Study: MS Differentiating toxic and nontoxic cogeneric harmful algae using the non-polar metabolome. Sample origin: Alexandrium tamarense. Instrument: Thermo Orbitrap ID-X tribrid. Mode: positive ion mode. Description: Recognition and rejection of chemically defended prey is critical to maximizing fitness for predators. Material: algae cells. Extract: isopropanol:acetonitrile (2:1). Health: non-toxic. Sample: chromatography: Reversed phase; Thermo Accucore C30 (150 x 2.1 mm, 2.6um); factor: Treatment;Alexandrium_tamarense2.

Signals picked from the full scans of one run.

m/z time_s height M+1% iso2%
893.743 440 1.4e6 - -
843.705 440 1.3e6 52 -
1303.364 440 8.9e5 107 86
1817.372 440 6.0e5 67 -
1505.152 440 5.6e5 79 63
784.718 441 1.9e6 61 -
871.823 441 1.4e6 74 -
1327.063 441 1.3e6 81 48
1786.400 441 1.0e6 153 -
1087.852 441 8.5e5 - -
885.839 441 7.1e5 82 -
1792.365 441 5.7e5 - -
919.679 441 5.2e6 68 26
869.663 441 3.5e6 66 24
877.711 441 2.8e6 32 -
800.677 441 2.6e6 49 -
1761.397 441 2.1e6 115 -
921.774 441 1.2e6 - -
1712.385 441 1.1e6 - -
775.621 441 6.9e5 - -
748.661 441 6.7e5 - -
905.736 441 6.1e5 - -
492.405 442 1.6e6 33 -
1811.412 442 1.4e6 135 -
750.661 442 1.1e6 44 -
1766.351 442 9.6e5 99 -
1531.081 442 6.2e5 - -
1447.169 443 3.7e6 90 43
1421.153 443 1.2e6 79 72
798.676 443 1.0e6 43 -
972.765 443 9.2e5 85 -
906.776 443 8.4e5 70 -
1685.366 443 6.2e5 126 -
872.770 443 4.8e6 74 20
942.755 443 3.2e6 - -
943.758 443 3.1e6 - -
1066.786 443 2.7e6 83 -
793.632 443 2.6e6 56 23
816.708 443 2.3e6 53 -
1473.184 443 1.9e6 97 55
908.792 443 1.3e6 71 -
970.786 443 1.2e6 - -
882.776 443 9.7e5 68 -
844.739 443 8.8e5 - -
724.645 443 8.3e5 54 -
711.572 443 7.0e5 - -
1064.828 443 6.6e5 - -
1635.350 443 5.8e5 106 -
1036.833 444 4.1e6 68 32
846.718 444 1.5e6 53 -
479.392 444 1.2e6 - -
958.844 444 5.8e5 64 -
978.754 444 3.3e6 63 31
845.663 444 3.1e6 74 23
918.753 444 2.9e6 - -
994.777 444 2.4e6 25 -
971.710 444 1.8e6 71 -
1611.350 444 7.1e5 123 -
1050.848 445 2.3e6 75 38
1718.352 445 6.7e5 103 -
1112.864 445 6.4e5 - -
868.739 445 3.6e6 64 16
1713.396 445 3.3e6 142 71
888.766 445 2.9e6 54 -
1737.397 445 2.8e6 119 75
810.734 445 1.4e6 - -
1687.380 445 1.1e6 105 68
1405.122 445 1.1e6 75 45
897.774 445 1.1e6 - -
1661.364 445 1.0e6 90 -
911.653 445 7.3e5 82 -
897.838 445 6.9e5 - -
1742.353 445 5.8e5 95 -
912.766 446 4.1e6 61 -
776.677 446 3.9e6 58 15
946.786 446 2.6e6 87 -
712.645 446 2.0e6 58 -
811.737 446 1.3e6 - -
1768.367 446 1.1e6 134 63
1431.137 446 9.9e5 113 76
948.765 446 9.1e5 86 -
1793.372 446 6.9e5 - -
545.456 446 6.2e5 - -
945.694 446 3.3e6 - -
1787.413 446 2.4e6 149 -
969.774 446 1.8e6 - -
878.723 446 1.6e6 - -
846.755 446 1.3e6 46 -
997.805 446 8.5e5 - -
932.771 446 7.9e5 - -
595.472 446 6.1e5 - -
335.258 446 5.7e5 - -
956.792 446 5.5e5 - -
1813.427 447 3.8e6 124 101
958.786 448 3.6e6 76 -
896.770 448 2.1e6 - -
1863.444 448 9.6e5 163 -
950.759 448 9.4e5 - -
1837.429 448 8.6e5 162 -
996.801 448 8.1e5 - -
1495.081 448 6.4e5 - -
1818.383 448 6.2e5 157 102
493.408 448 5.5e5 - -
972.801 448 3.2e6 67 -
866.781 448 2.9e6 51 12
939.785 448 2.8e6 76 -
946.697 448 2.2e6 - -
892.796 448 2.1e6 66 -
1518.078 448 8.5e5 80 -
1462.187 448 7.1e5 - -
1567.038 449 5.3e6 97 58
1107.842 449 1.1e6 - -
893.663 449 9.0e5 63 -
1488.203 449 8.2e5 - -
898.786 449 3.4e6 61 19
1544.093 449 2.8e6 95 55
819.648 449 1.6e6 51 -
836.713 449 1.5e6 57 -
810.697 449 1.4e6 - -
1062.849 450 5.4e6 62 29
786.734 450 4.7e6 50 21
873.839 450 3.3e6 66 19
1076.864 450 3.0e6 67 37
950.802 450 2.7e6 50 23
887.854 450 2.3e6 63 -
808.739 450 1.5e6 39 -
1020.880 450 1.2e6 85 -
811.701 450 1.2e6 - -
815.547 450 1.1e6 54 -
964.797 450 1.1e6 69 -
842.724 450 1.1e6 82 -
1106.838 450 1.0e6 - -
792.687 450 9.2e5 - -
834.755 450 6.2e5 - -
764.677 450 2.5e6 50 15
997.726 450 2.2e6 73 24
1034.896 450 8.0e5 73 -
1431.000 450 7.1e5 104 -
822.755 450 6.6e5 62 -
1591.174 451 7.0e5 139 72
908.771 451 5.9e5 - -
937.870 451 3.8e6 73 28
734.587 451 8.2e5 - -
976.833 452 5.2e6 - -
897.694 452 2.0e6 68 21
920.770 452 1.9e6 71 -
922.786 452 1.8e6 72 -
1791.443 452 4.0e6 89 78
1715.412 452 2.6e6 116 -
945.775 452 1.7e6 72 -
889.769 452 1.1e6 - -
1770.385 452 1.1e6 103 80
1847.419 452 1.0e6 - -
974.874 452 6.3e5 - -
957.765 452 5.7e5 87 -
890.781 453 5.4e6 75 -
878.723 453 5.1e6 64 22
1765.428 453 4.6e6 128 80
1027.852 453 4.3e6 36 -
1444.062 453 3.0e6 80 42
1841.459 453 2.8e6 132 80
1815.444 453 2.6e6 136 -
970.786 453 2.4e6 - -
968.769 453 1.4e6 - -
934.843 453 1.2e6 60 -
960.859 453 1.1e6 79 -
1869.482 453 9.1e5 - -
1228.969 453 7.6e5 72 -
1821.402 453 7.0e5 89 -
815.673 453 6.2e5 - -
864.766 454 5.1e6 69 -
1044.802 454 2.1e6 91 42
1639.380 454 1.8e6 88 61
788.654 454 5.8e5 - -
1689.397 454 3.7e6 107 83
1470.078 454 2.2e6 110 55
980.770 454 2.1e6 71 28
846.755 454 1.3e6 58 -
839.753 454 9.6e5 - -
948.859 454 6.1e5 - -
818.724 455 4.3e6 55 16
848.734 455 2.5e6 - -
1739.413 455 2.5e6 115 75
930.755 455 1.6e6 61 -
817.702 455 1.5e6 43 -
173.449 455 1.4e6 - -
1694.352 455 9.6e5 128 78
1618.321 455 6.7e5 - -
495.441 455 5.8e5 - -
904.739 455 5.5e6 58 16
795.648 455 4.6e6 53 15
954.754 455 3.5e6 76 -
898.786 455 3.0e6 67 -
1613.366 455 2.5e6 138 96
898.750 455 2.0e6 64 30
1563.350 455 1.4e6 103 69
1619.325 455 1.3e6 - -
1637.367 455 9.9e5 79 -
1475.200 455 8.0e5 - -
1713.397 455 7.9e5 125 -
872.738 455 7.1e5 - -
1588.354 455 6.8e5 91 -
861.637 455 6.6e5 - -
1745.372 455 6.4e5 133 -
1452.402 455 6.4e5 83 -
831.718 455 5.8e5 - -
884.771 456 5.0e6 56 -
828.708 456 2.8e6 67 23
802.692 456 2.3e6 67 -
1663.381 456 2.1e6 115 91
896.771 456 1.4e6 61 -
812.734 456 1.4e6 58 -
819.648 456 1.0e6 64 -
1668.337 456 8.1e5 79 92
773.665 456 6.2e5 - -
545.457 456 5.5e5 - -
868.739 456 3.1e6 - -
726.661 456 2.3e6 - -
752.677 456 2.1e6 68 -
1108.854 456 1.3e6 74 28
872.763 456 6.4e5 64 -
1558.109 456 5.6e5 89 -
1433.153 457 3.4e6 83 54
995.789 457 2.3e6 - -
866.781 457 1.7e6 67 -
1459.168 457 1.3e6 108 -
1407.137 457 1.2e6 88 -
1520.093 457 1.1e6 116 -
871.737 457 7.5e5 - -
1720.367 457 6.1e5 122 -
900.744 458 3.2e6 62 25
921.774 458 3.0e6 - -
823.823 458 2.4e6 58 19
838.765 458 6.3e5 - -
913.668 458 5.6e5 - -
1767.443 459 4.2e6 108 -
736.718 459 3.9e6 58 18
920.771 459 3.2e6 - -
974.729 459 2.3e6 - -
837.839 459 1.6e6 43 -
1823.418 459 1.4e6 - -
949.804 459 9.6e5 - -
1848.430 459 7.3e5 72 -
934.787 459 7.3e5 55 -
933.766 459 6.5e5 - -
1052.864 459 5.2e6 74 28
1817.460 459 3.8e6 141 103
1489.216 459 2.5e6 107 53
1843.474 459 2.5e6 111 109
1742.432 459 2.1e6 - -
1867.476 459 2.0e6 171 -
1515.231 459 1.8e6 56 57
878.723 459 1.5e6 - -
1893.491 459 1.4e6 175 -
1896.501 459 1.1e6 - -
1747.387 459 5.9e5 - -
1919.507 459 5.9e5 149 -
1432.061 459 5.5e5 - -
947.710 460 5.5e6 77 24
1496.093 460 2.1e6 88 50
996.801 460 2.1e6 - -
998.817 460 1.1e6 - -
1773.403 460 1.1e6 - -
778.692 460 2.4e6 64 -
1458.077 460 1.9e6 123 57
1133.857 460 1.4e6 - -
1822.414 460 9.1e5 - -
1455.032 460 6.4e5 - -
984.802 460 6.3e5 - -
934.808 460 6.0e5 - -
1120.833 461 1.9e6 82 39
772.649 461 1.6e6 42 -
1692.415 461 1.6e6 - -
1020.801 461 1.5e6 - -
1484.093 461 1.4e6 77 41
812.713 461 9.7e5 55 -
848.771 461 6.3e5 - -
1366.423 461 5.6e5 61 -
1498.410 461 4.9e6 135 -
845.733 461 4.4e6 - -
847.679 461 3.5e6 73 16
854.723 461 3.3e6 46 -
874.750 461 9.6e5 79 -
890.873 461 6.6e5 - -
821.663 462 3.3e6 64 -
890.781 462 2.4e6 56 -
1641.397 462 2.1e6 97 71
1132.854 462 1.9e6 - -
788.749 462 1.9e6 59 -
1038.885 462 1.3e6 89 -
1547.112 462 1.2e6 45 -
862.729 462 1.1e6 43 -
875.854 462 1.0e6 - -
876.857 462 9.3e5 - -
872.771 462 8.8e5 - -
1615.382 462 8.6e5 136 -
857.734 462 6.6e5 - -
1722.383 462 6.5e5 109 -
1433.015 462 4.5e6 109 50
1572.124 462 2.7e6 90 61
1774.411 462 6.4e5 136 -
1717.428 463 3.7e6 130 105
1743.443 463 3.0e6 122 81
1667.413 463 2.6e6 130 66
1693.425 463 2.1e6 128 -
897.773 463 2.1e6 - -
1672.368 463 7.7e5 105 -
947.779 464 4.7e6 39 -
1028.864 464 4.7e6 66 22
896.771 464 3.1e6 88 -
974.817 464 2.6e6 - -
173.449 464 1.8e6 - -
949.725 464 1.7e6 74 -
573.488 464 1.7e6 55 -
940.797 464 1.4e6 82 -
959.781 464 1.0e6 84 -
752.692 464 9.5e5 - -
682.613 464 9.5e5 - -
1824.430 464 7.7e5 135 101
798.718 464 7.6e5 - -
961.805 464 6.5e5 - -
766.707 464 6.1e5 - -
824.735 464 6.0e5 - -
975.820 464 2.7e6 - -
1793.459 464 1.9e6 136 -
1023.821 464 1.5e6 - -
973.805 464 1.0e6 - -
948.782 464 1.0e6 - -
966.812 464 9.5e5 65 -
851.712 464 5.9e5 - -
1845.490 465 4.7e6 143 99
804.708 465 2.0e6 57 -
894.812 465 9.6e5 - -
1591.383 465 9.1e5 85 -
1804.484 465 7.6e5 - -
665.587 465 6.5e5 - -
1945.522 465 2.4e6 172 -
957.774 465 1.3e6 - -
1021.797 465 1.2e6 - -
768.699 465 1.0e6 58 -
972.837 465 9.6e5 92 -
1010.817 465 6.3e5 - -
1919.506 466 5.0e6 127 -
1078.880 466 4.4e6 102 38
173.448 466 2.4e6 - -
1024.833 466 2.2e6 70 -
999.741 466 1.7e6 69 -
623.503 466 1.2e6 - -
1849.503 466 8.2e5 - -
1436.161 466 6.4e5 - -
1972.541 466 6.3e5 - -
810.755 466 3.9e6 74 19
896.761 466 2.5e6 - -
824.771 466 1.7e6 76 -
1022.817 466 1.7e6 - -
1110.869 466 1.3e6 92 -
956.771 466 1.2e6 - -
672.596 466 1.1e6 - -
850.786 466 9.4e5 - -
1874.445 466 8.6e5 - -
745.632 466 8.2e5 - -
880.739 467 2.2e6 81 33
1446.077 467 1.6e6 104 43
986.817 467 1.3e6 77 -
998.809 467 1.2e6 - -
955.843 467 7.3e5 - -
960.802 467 7.3e5 - -
1783.831 467 7.0e5 - -
982.785 467 6.3e5 65 -
973.725 467 5.5e6 76 30
989.700 467 7.8e5 - -
900.765 467 7.1e5 - -
1775.419 467 6.3e5 - -
762.734 468 8.1e5 47 -
1439.444 468 7.4e5 - -
1323.048 468 7.3e5 93 -
1572.429 468 3.8e6 130 -
797.663 468 2.8e6 74 17
820.739 468 1.8e6 57 -
836.770 468 1.5e6 73 -
1644.416 468 1.3e6 57 -
1598.025 468 7.2e5 87 -
851.789 468 6.6e5 - -
904.739 468 6.2e5 - -
1204.948 468 6.1e5 99 -
1617.398 469 8.7e5 97 -
898.786 469 7.3e5 - -
1599.440 469 6.9e5 92 -
926.817 470 4.9e6 66 20
478.389 470 3.4e6 37 -
847.679 470 2.8e6 61 25
874.698 470 2.3e6 40 -
1498.109 470 1.8e6 110 61
1046.817 470 1.1e6 88 -
871.758 470 8.2e5 - -
1090.880 470 7.1e5 - -
1022.890 470 7.6e5 - -
928.775 471 5.0e6 67 -
1160.885 471 3.7e6 73 -
909.731 471 7.9e5 56 -
